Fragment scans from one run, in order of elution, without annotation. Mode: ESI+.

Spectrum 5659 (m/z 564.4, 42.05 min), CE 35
Ion m/z	INTENSITY %
546.2	12
547.2	100

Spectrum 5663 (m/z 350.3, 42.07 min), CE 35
Ion m/z	INTENSITY %
122.7	5
165.1	23
173.1	5
179.0	6
209.2	9
210.2	15
235.1	4
251.1	5
253.9	7
259.1	10
262.1	8
269.1	24
270.7	8
276.2	14
277.1	14
279.0	12
287.1	84
302.9	4
305.0	100
306.0	8
308.6	37
309.2	22
315.1	28
319.1	23
320.0	4
322.4	5
323.2	8
325.0	15
326.3	6
332.2	74
333.0	96
333.6	11
341.2	26
350.4	9

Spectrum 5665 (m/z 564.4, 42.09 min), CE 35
Ion m/z	INTENSITY %
503.3	5
547.2	100

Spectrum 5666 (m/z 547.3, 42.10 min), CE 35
Ion m/z	INTENSITY %
170.4	12
177.1	13
216.8	6
221.0	9
264.8	30
275.1	9
283.4	7
296.5	15
309.3	100
327.3	10
353.2	11
371.4	5
380.9	4
394.9	4
406.5	17
413.2	6
415.2	6
419.0	5
430.8	11
439.3	14
441.2	16
459.4	11
474.3	8
501.2	12
501.9	5
503.2	20
505.7	9
510.9	7
519.3	8
528.6	23
529.5	26

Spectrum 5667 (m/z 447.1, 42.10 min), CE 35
Ion m/z	INTENSITY %
285.1	100
313.1	5
429.1	4

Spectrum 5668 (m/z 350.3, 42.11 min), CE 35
Ion m/z	INTENSITY %
134.9	5
140.6	7
147.5	5
165.1	13
195.1	5
209.1	15
222.9	4
269.2	44
273.1	6
282.4	7
287.1	46
291.3	7
304.0	25
305.1	95
308.9	27
315.2	6
319.1	5
323.1	12
331.2	6
332.0	20
333.1	100
334.7	4

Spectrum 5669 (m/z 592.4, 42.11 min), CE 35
Ion m/z	INTENSITY %
221.1	7
223.2	5
264.9	9
309.3	18
311.5	7
327.1	5
547.3	100
548.6	5
552.0	4
574.2	6
575.0	5
592.4	6

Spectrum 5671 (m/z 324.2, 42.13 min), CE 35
Ion m/z	INTENSITY %
268.1	100

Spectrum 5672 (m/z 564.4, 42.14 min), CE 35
Ion m/z	INTENSITY %
546.7	6
547.3	100

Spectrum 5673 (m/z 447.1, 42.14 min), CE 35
Ion m/z	INTENSITY %
285.1	100

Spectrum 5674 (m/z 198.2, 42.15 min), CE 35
Ion m/z	INTENSITY %
66.9	20
68.9	56
70.9	9
71.9	18
78.9	18
80.9	60
83.0	100
84.0	7
85.0	10
85.9	35
91.0	6
92.9	43
94.9	44
96.3	14
97.0	81
99.0	7
99.9	30
104.7	9
106.8	66
109.0	11
109.8	7
110.9	30
113.9	30
121.0	47
124.2	13
125.1	8
128.0	29
134.9	8
139.0	12
142.0	12
152.1	5
156.0	13
156.8	8
163.2	7
180.1	31
181.2	8

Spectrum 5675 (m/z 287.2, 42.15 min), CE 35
Ion m/z	INTENSITY %
118.9	5
173.0	9
173.9	5
174.9	5
187.0	5
199.0	13
213.2	6
214.4	8
222.9	12
225.1	7
227.0	5
229.1	11
231.2	4
243.1	4
245.3	6
245.9	10
251.2	4
259.1	8
269.2	100
278.9	6

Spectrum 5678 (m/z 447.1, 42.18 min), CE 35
Ion m/z	INTENSITY %
285.1	100

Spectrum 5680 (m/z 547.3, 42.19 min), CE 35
Ion m/z	INTENSITY %
177.0	13
223.2	9
239.2	8
264.9	29
267.2	18
274.7	16
283.2	8
290.0	15
296.2	34
298.4	7
309.3	84
315.3	7
324.3	7
327.4	15
353.3	11
355.3	12
386.0	8
397.1	41
413.0	6
415.1	17
427.0	7
459.3	11
469.6	19
473.6	8
474.4	13
487.1	9
488.9	9
501.2	38
502.5	8
503.2	14
506.9	11
519.4	11
527.3	12
528.8	100
529.7	28
547.5	7

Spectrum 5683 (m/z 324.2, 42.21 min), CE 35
Ion m/z	INTENSITY %
268.1	100

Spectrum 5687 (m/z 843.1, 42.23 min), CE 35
Ion m/z	INTENSITY %
627.6	35
629.7	19
747.0	15
780.6	65
782.8	69
800.3	28
801.7	10
806.4	60
825.1	100
842.8	28
843.5	45

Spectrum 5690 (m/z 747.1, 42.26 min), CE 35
Ion m/z	INTENSITY %
220.4	40
237.0	19
389.4	24
411.1	16
430.1	25
529.4	19
547.4	40
587.9	37
591.7	100
604.9	61
626.6	32
653.4	81
658.8	62
684.2	50
700.4	49
701.0	41
703.3	33
709.2	60
711.9	59
727.0	23
728.5	75

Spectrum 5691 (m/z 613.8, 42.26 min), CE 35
Ion m/z	INTENSITY %
177.1	5
235.3	25
265.0	24
281.3	14
285.3	8
306.2	17
307.3	100
308.4	20
309.5	17
347.1	18
349.5	18
355.8	16
358.1	9
415.3	37
455.4	17
479.0	27
488.9	12
495.2	11
502.9	9
567.1	23
568.1	54
577.4	28
586.5	19
593.6	27
595.2	12
596.3	6

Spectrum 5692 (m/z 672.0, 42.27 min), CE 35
Ion m/z	INTENSITY %
336.4	40
341.9	30
353.2	57
364.6	83
370.9	52
397.4	38
415.6	18
455.2	59
503.1	40
512.9	40
580.8	16
583.6	43
587.5	44
597.6	19
599.3	65
626.1	100
636.0	18
654.4	57
655.4	36
662.3	47

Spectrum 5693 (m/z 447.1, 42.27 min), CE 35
Ion m/z	INTENSITY %
285.1	43
286.1	100
313.1	8
367.1	8
430.2	4

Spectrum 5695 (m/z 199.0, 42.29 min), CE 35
Ion m/z	INTENSITY %
66.8	14
68.9	55
70.9	11
71.9	20
73.9	11
78.9	27
80.8	43
83.0	87
83.9	17
85.9	15
92.9	49
94.9	62
96.4	22
97.0	69
98.2	19
100.0	33
107.0	64
107.9	20
109.2	13
110.9	96
114.0	21
121.0	50
121.9	10
123.2	13
124.2	11
125.0	10
128.1	16
135.0	14
139.0	18
143.0	14
156.1	14
157.0	24
157.8	100
163.0	23
171.0	11
181.0	57

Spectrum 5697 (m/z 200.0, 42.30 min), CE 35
Ion m/z	INTENSITY %
158.8	100
181.8	4

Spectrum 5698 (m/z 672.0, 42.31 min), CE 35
Ion m/z	INTENSITY %
205.2	30
218.8	22
262.2	43
313.1	72
322.9	14
347.8	48
369.5	31
414.7	26
454.0	44
473.0	100
495.0	8
512.8	23
513.5	53
567.2	96
573.2	26
626.5	48
630.5	39
636.2	15
650.5	66
653.0	21
654.8	50

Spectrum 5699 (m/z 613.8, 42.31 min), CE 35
Ion m/z	INTENSITY %
265.4	6
267.1	4
281.1	10
305.5	36
306.5	22
307.3	100
308.6	8
309.3	7
310.1	6
349.2	5
350.3	5
353.1	9
382.1	6
397.1	36
411.2	10
415.2	47
455.1	61
473.2	5
510.7	7
524.7	13
534.2	4
541.5	6
569.7	9
577.9	48
578.6	32
593.2	6
595.1	5
596.1	53
605.4	8
613.4	9

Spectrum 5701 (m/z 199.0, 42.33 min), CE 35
Ion m/z	INTENSITY %
66.9	14
68.9	24
70.9	7
71.9	12
73.9	9
78.8	14
80.9	26
81.9	9
82.9	32
83.9	11
84.8	9
85.9	10
92.9	23
94.9	29
96.8	45
97.8	13
98.7	7
100.0	22
106.9	29
107.9	8
108.8	7
110.9	60
113.9	11
114.8	9
121.0	36
122.1	7
125.0	11
128.0	14
128.9	7
143.0	6
156.1	9
157.9	100
163.0	6
170.9	9
180.1	9
181.0	26

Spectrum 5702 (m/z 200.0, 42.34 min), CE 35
Ion m/z	INTENSITY %
158.9	100
182.0	4

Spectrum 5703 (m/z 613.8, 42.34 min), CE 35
Ion m/z	INTENSITY %
264.9	11
286.9	4
301.0	13
305.5	61
306.3	58
307.4	100
308.3	25
314.7	21
331.4	19
349.6	6
353.1	9
355.0	31
358.2	10
367.0	35
381.0	5
396.8	5
403.9	13
415.3	60
419.1	7
442.5	20
455.3	13
478.4	9
484.0	17
540.0	15
543.4	30
552.0	19
553.8	8
555.0	7
567.8	48
570.6	9
572.3	6
591.3	33
595.5	15
596.2	28
613.7	7

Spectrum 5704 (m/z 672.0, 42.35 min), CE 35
Ion m/z	INTENSITY %
219.1	9
256.5	16
264.9	15
351.7	9
353.3	4
356.1	10
364.4	20
373.5	5
390.5	17
397.0	10
399.6	6
415.3	19
455.2	23
473.4	7
513.3	6
522.7	5
555.8	20
566.8	4
598.4	6
607.7	9
613.2	21
625.8	22
653.5	50
654.5	100

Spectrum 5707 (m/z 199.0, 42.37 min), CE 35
Ion m/z	INTENSITY %
66.8	10
69.0	25
69.9	7
71.1	7
72.0	11
73.9	5
78.8	6
80.9	31
82.9	49
84.0	8
84.9	14
86.0	16
92.9	19
94.8	28
95.9	5
96.9	48
98.0	15
100.0	17
107.0	36
107.9	7
109.0	11
110.0	7
111.0	56
114.1	14
121.0	29
121.9	7
125.0	11
128.0	21
134.9	12
139.0	8
156.2	7
157.8	100
163.2	15
171.0	14
180.1	7
181.1	34

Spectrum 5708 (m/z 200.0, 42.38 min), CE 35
Ion m/z	INTENSITY %
158.9	100

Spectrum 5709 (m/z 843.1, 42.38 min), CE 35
Ion m/z	INTENSITY %
452.7	30
568.9	11
755.0	31
822.4	28
824.6	100
843.1	69

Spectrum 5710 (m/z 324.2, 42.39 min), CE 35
Ion m/z	INTENSITY %
268.1	32
269.2	100
307.1	6

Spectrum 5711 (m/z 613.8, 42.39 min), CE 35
Ion m/z	INTENSITY %
177.1	6
201.0	5
284.9	8
305.3	5
307.2	78
308.6	9
329.8	9
349.2	41
350.2	38
379.2	6
397.3	24
413.4	15
415.5	100
430.3	15
455.2	34
472.8	18
473.5	22
483.7	8
510.1	11
516.1	11
548.9	11
556.9	8
559.5	8
568.1	58
569.3	6
574.9	19
579.9	10
595.1	14
596.3	14
610.9	16
613.8	40

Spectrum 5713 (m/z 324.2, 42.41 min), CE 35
Ion m/z	INTENSITY %
268.1	29
269.2	100
307.2	8

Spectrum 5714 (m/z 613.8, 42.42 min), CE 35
Ion m/z	INTENSITY %
305.5	8
306.4	13
307.6	71
308.3	14
349.3	25
415.1	36
438.4	6
451.6	31
472.7	10
484.2	16
494.1	16
512.6	19
531.9	7
537.1	4
543.0	25
550.9	13
567.1	9
567.9	13
569.2	10
570.6	18
575.9	6
586.3	7
593.1	12
595.9	100
596.5	5
613.8	5

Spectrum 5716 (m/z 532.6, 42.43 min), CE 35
Ion m/z	INTENSITY %
282.3	100
283.5	12
306.1	8
310.5	11
371.5	6
390.0	9
405.4	8
406.8	7
415.1	5
461.9	5
469.2	4
479.2	15
487.0	4
489.0	4
489.7	5
490.9	7
492.9	18
494.4	10
510.2	13
513.9	30
515.3	29
517.0	20
522.5	7
524.6	10
532.7	43

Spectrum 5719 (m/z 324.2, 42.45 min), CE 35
Ion m/z	INTENSITY %
268.2	31
269.2	100
307.2	5

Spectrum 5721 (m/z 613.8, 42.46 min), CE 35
Ion m/z	INTENSITY %
219.2	4
257.0	13
265.2	8
266.9	19
305.1	5
306.0	14
307.3	100
308.3	52
315.3	4
327.2	26
372.6	6
383.3	8
397.2	14
399.0	17
415.3	33
427.4	40
455.4	31
488.2	8
503.8	10
510.2	10
542.9	10
549.1	9
554.8	23
556.5	42
567.6	41
573.4	23
577.3	10
585.4	21
590.7	12
593.3	15
595.1	10
596.6	61
603.6	12
606.1	17

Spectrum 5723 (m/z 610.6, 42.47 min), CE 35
Ion m/z	INTENSITY %
220.8	34
263.3	41
272.4	57
281.1	31
303.4	24
305.1	16
306.0	21
337.8	100
355.1	70
356.2	45
469.6	59
479.1	32
479.9	74
515.1	17
574.6	34
576.9	14
577.7	9
581.5	14
589.8	53
591.4	16
593.1	56
600.2	25

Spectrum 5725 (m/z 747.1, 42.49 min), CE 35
Ion m/z	INTENSITY %
278.5	14
411.4	39
446.9	29
492.2	21
548.6	19
571.4	25
588.3	57
634.2	28
634.8	16
679.7	18
685.5	14
701.0	66
704.1	29
710.8	15
726.9	12
728.6	11
729.4	100

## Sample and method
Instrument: LTQ-FT (Thermo Fisher Scientific)
Run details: blank injection
Dataset: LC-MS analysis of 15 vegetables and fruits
